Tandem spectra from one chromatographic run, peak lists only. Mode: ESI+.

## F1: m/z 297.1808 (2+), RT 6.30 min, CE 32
> 25 %: [87.0552 / 130.0501 / 226.6490 / 227.1497 / 235.6551 / 281.0496 / 299.0612 / 417.3137 / 479.3095]
5–25 %: [415.2919]

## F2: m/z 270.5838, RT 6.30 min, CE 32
> 25 %: [69.0700 / 84.9594 / 99.0073 / 112.1124 / 200.9155 / 207.0986 / 225.1012 / 256.9065 / 261.2258 / 261.7181]

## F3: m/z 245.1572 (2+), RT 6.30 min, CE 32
> 25 %: [214.1575 / 236.1520 / 236.6537 / 245.1560]
5–25 %: [70.0653 / 114.1027 / 158.1140 / 167.1176 / 180.1075 / 187.1152]

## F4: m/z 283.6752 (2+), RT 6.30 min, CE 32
> 25 %: [60.0447 / 265.6693 / 274.6742 / 275.1749 / 461.3006 / 479.3115]
5–25 %: [218.6319 / 251.6704 / 266.1692 / 434.2879]

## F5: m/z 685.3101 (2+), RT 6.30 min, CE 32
> 25 %: [227.1390 / 663.3160 / 663.8164]
5–25 %: [110.0715 / 112.1121 / 209.1290 / 253.0924 / 590.3469 / 654.3115 / 654.8050]

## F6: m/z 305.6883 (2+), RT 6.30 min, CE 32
> 25 %: [84.0445 / 130.0500 / 417.3111]
5–25 %: [102.0550 / 148.0599 / 233.1587 / 273.6807 / 334.2386 / 418.3110 / 435.3224]

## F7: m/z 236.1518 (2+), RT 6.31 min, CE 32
> 25 %: [158.1133 / 214.1573 / 236.1522]
5–25 %: [70.0653 / 114.1028 / 145.0859 / 180.1077 / 187.1148 / 223.0634 / 227.1464]

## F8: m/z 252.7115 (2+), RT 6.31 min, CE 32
> 25 %: [112.1122 / 252.7115]
5–25 %: [84.0808 / 201.1805 / 215.1760 / 224.1832 / 393.3110]
≤ 5 %: [58.0651 / 376.2852 / 394.3102]

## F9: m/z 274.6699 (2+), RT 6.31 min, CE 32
> 25 %: [233.1467 / 242.1518 / 242.6533 / 256.1493 / 265.1545 / 265.6564]
5–25 %: [110.0715 / 186.1073 / 233.6489 / 256.6510]

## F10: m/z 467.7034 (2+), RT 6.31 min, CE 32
> 25 %: [70.0653 / 110.0715 / 445.7088 / 446.2087]
5–25 %: [84.0444 / 84.0808 / 101.0710 / 129.1022 / 223.1449 / 389.1695]

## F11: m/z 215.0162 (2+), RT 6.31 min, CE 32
> 25 %: [70.0656 / 84.0810 / 182.9039 / 201.0441 / 215.0165]
5–25 %: [84.9600 / 127.1231 / 168.9255 / 182.9401 / 184.9134]

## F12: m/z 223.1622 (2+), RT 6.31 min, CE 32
> 25 %: [225.0430]
5–25 %: [207.0324 / 223.1629 / 227.0220]
≤ 5 %: [209.0114 / 214.1574 / 225.0848 / 226.0433]

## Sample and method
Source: Homo sapiens
Instrument: Thermo Q Exactive HF-X Orbitrap
Study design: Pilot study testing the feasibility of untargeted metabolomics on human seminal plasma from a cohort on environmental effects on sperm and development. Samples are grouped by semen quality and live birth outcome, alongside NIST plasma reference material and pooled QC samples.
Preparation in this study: Seminal plasma (50 µL) extracted with methanol containing tryptophan-d5, dried, reconstituted in water-methanol; reversed-phase UPLC HSS T3 C18, Q Exactive HF-X Orbitrap.
Material: seminal plasma
Clinical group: normal semen quality
Birth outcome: Live birth
Run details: seminal quality: NSQ
Data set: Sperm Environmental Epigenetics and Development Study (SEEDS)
